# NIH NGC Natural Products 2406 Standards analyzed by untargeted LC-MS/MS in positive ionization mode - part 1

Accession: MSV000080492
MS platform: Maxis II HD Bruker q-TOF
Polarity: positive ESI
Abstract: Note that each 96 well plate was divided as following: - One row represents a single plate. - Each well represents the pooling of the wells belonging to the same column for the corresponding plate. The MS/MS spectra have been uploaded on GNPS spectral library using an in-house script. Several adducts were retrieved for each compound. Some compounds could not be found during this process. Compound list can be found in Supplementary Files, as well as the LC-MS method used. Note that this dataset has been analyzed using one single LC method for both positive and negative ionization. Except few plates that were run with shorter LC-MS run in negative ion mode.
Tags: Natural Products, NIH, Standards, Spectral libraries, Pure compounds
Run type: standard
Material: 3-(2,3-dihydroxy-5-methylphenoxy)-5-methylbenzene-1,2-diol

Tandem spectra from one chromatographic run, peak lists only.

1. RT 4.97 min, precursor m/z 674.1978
        mz      Abund
---------------------
   116.054         16
   128.144         10
   172.114         18
   173.121          3
   174.112          5
   207.002         10
   221.019          3
   238.989          3
   283.039          5
   466.111          9
   467.111         16
   468.109         60
   469.112         72
   470.104        100
   471.104         20
   472.098          9
   674.197          4

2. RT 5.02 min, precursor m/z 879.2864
        mz      Abund
---------------------
   116.053         26
   128.142          4
   172.115         42
   286.038          6
   471.105        100
   472.107         13
   473.104         27

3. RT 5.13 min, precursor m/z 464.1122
        mz      Abund
---------------------
    72.082          6
    87.046          6
   103.921          4
   127.995          4
   136.992          5
   137.120          4
   137.922          5
   138.126          4
   138.990          4
   140.147          6
   144.982          4
   145.023          4
   148.077          5
   154.975          5
   162.988          4
   172.123         11
   172.950          6
   182.062          4
   184.968          7
   185.953          4
   194.053          9
   196.041          6
   204.001          6
   204.976          6
   205.011          5
   215.001          4
   216.984          5
   219.016          4
   222.983          4
   229.040          7
   236.998          3
   276.342          8
   304.196          4
   357.210          4
   381.965          4
   464.108        100

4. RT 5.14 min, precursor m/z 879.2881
        mz      Abund
---------------------
   116.053         27
   117.057          3
   128.145          4
   172.115         46
   173.120          3
   286.034          4
   471.109        100
   472.112         16
   473.109         28

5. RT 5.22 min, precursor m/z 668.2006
        mz      Abund
---------------------
   116.054          7
   128.144          7
   172.116          5
   279.041          6
   345.112          4
   464.113        100
   465.115         18
   466.112         20

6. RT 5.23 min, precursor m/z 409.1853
        mz      Abund
---------------------
    89.040          6
   116.053         34
   117.053         13
   128.061          6
   128.144         11
   131.073          3
   143.081          6
   144.008          5
   148.028          4
   166.990          6
   168.087          6
   172.117        100
   204.088         30
   205.093          6
   245.187          8
   351.053          5
   351.098          5
   380.112          8

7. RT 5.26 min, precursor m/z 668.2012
        mz      Abund
---------------------
   116.053          8
   128.143          7
   140.142          4
   172.116          3
   279.040          6
   345.110          4
   464.112        100
   465.115         19
   466.110         16

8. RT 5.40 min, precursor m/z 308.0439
        mz      Abund
---------------------
    70.066         12
    71.989         10
    89.046         11
    98.948          8
   100.023         10
   116.051         22
   123.979         12
   128.143         19
   138.126         19
   139.868          9
   139.923         33
   146.988          8
   148.025         13
   149.901          7
   152.069         11
   152.930         15
   153.941         17
   164.019          9
   166.027          8
   167.973         11
   170.100         19
   172.115          8
   180.046         22
   190.043          7
   202.067         16
   204.090         85
   204.974          8
   205.091         18
   208.072         30
   208.988         15
   234.038         21
   242.983         14
   255.987         14
   284.016         25
   285.030        100
   286.030         23

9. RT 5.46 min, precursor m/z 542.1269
        mz      Abund
---------------------
   116.052         12
   128.144          8
   140.144          4
   225.026          5
   227.045          4
   279.042          7
   345.109          4
   346.113          3
   464.112        100
   465.112         18

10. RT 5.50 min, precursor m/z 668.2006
        mz      Abund
---------------------
   116.053          5
   128.143          6
   140.144          3
   172.116          5
   279.040          6
   345.111          4
   464.111        100
   465.113         20
   466.113         13

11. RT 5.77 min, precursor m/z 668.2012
        mz      Abund
---------------------
   116.053          6
   128.143          7
   279.040          5
   345.111          4
   464.111        100
   465.112         22
   466.109         15

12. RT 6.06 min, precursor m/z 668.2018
        mz      Abund
---------------------
   116.053          4
   128.144          7
   172.117          4
   279.040          7
   345.112          4
   464.111        100
   465.113         24
   466.109         14

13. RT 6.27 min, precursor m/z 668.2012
        mz      Abund
---------------------
   116.053          7
   128.144          6
   279.039          5
   464.110        100
   465.113         18
   466.107         12

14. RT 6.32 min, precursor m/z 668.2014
        mz      Abund
---------------------
   116.052          6
   128.143          6
   140.143          4
   172.114          3
   227.039          3
   279.036          6
   345.111          4
   464.109        100
   465.112         18
   466.106         13

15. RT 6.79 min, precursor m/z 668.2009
        mz      Abund
---------------------
   116.051          7
   128.142          6
   140.143          3
   172.115          4
   279.041          6
   345.109          4
   464.109        100
   465.112         23
   466.106         11

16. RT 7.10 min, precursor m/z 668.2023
        mz      Abund
---------------------
   116.054          5
   128.143          6
   172.114          4
   279.039          6
   345.107          3
   464.108        100
   465.110         17
   466.109         11

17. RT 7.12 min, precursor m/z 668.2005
        mz      Abund
---------------------
   116.052          6
   128.144          8
   140.145          3
   227.044          3
   345.116          4
   464.112        100
   465.116         19
   466.110         12

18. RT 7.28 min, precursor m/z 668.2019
        mz      Abund
---------------------
   116.053          6
   128.143          5
   140.144          3
   279.042          6
   345.110          4
   464.112        100
   465.116         20
   466.111         11

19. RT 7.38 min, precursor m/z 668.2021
        mz      Abund
---------------------
   116.053          8
   128.145          6
   140.142          5
   227.043          3
   279.042          7
   345.116          4
   464.114        100
   465.116         22
   466.110         13

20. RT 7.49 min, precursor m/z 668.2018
        mz      Abund
---------------------
   116.052          7
   128.143          4
   279.041          5
   345.106          5
   464.111        100
   465.113         17
   466.107         12

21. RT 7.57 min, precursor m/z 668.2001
        mz      Abund
---------------------
   116.053          9
   128.143          6
   140.145          3
   172.115          4
   279.040          6
   345.112          4
   464.112        100
   465.113         19
   466.108         13

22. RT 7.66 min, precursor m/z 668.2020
        mz      Abund
---------------------
   116.054          6
   128.144          7
   140.144          3
   227.042          3
   279.043          4
   345.111          3
   464.114        100
   465.117         19
   466.111         12

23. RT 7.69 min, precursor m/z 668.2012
        mz      Abund
---------------------
   116.054          4
   128.144          5
   172.113          4
   279.040          3
   345.115          5
   464.114        100
   465.116         17
   466.112         13

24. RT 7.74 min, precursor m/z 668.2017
        mz      Abund
---------------------
   116.050          4
   128.142          5
   140.142          3
   225.028          3
   279.036          7
   345.105          4
   464.104        100
   465.107         19
   466.100         11

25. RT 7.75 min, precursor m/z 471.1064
        mz      Abund
---------------------
    72.082          4
   116.027          4
   116.050         61
   118.067          6
   119.051          6
   128.144         11
   166.027          4
   172.113        100
   174.110          8
   195.982          5
   209.076          6
   249.976          4
   286.041          8
   319.382          6
   327.051          4
   371.151         10
   395.151          4
   452.418          5

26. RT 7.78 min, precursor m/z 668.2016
        mz      Abund
---------------------
   116.051          5
   128.142          5
   227.037          4
   279.039          4
   345.109          3
   464.107        100
   465.112         22
   466.104         15

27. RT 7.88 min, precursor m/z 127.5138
        mz      Abund
---------------------
    71.930        100
    77.988         17
    86.993         29
    87.928          6
    90.947         26
    99.933          9
   107.953         16
   108.959         10
   110.959          6
   113.961          8
   115.951          8
   117.960         10
   122.962          8
   124.950         11
   125.962         23

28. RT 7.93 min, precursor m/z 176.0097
        mz      Abund
---------------------
    76.998          4
    77.990          6
    86.004         36
    86.994         15
    95.009        100
    95.999          8
    97.003          5
   104.015         33
   107.000          7
   116.007         22
   116.997          5
   125.010          6
   137.003          3
   146.008         12

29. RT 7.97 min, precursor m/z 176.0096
        mz      Abund
---------------------
    76.999         13
    77.988          4
    86.004         41
    86.992         18
    95.008        100
    96.008          8
   104.013         33
   106.999          5
   116.004         29
   118.995          4
   125.009          9
   146.006         14

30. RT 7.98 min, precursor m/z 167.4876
        mz      Abund
---------------------
    78.015         14
    91.984         11
    92.993         23
   100.000        100
   101.001         23
   101.996         72
   102.961         11
   108.013         15
   110.008         15
   110.998         13
   118.012         11
   120.980          6
   123.931          9
   131.004         25
   137.926          7
   138.914         10
   138.991         15
   151.992         12
   152.965          8
   153.958          6
   154.965          8
   155.955         11
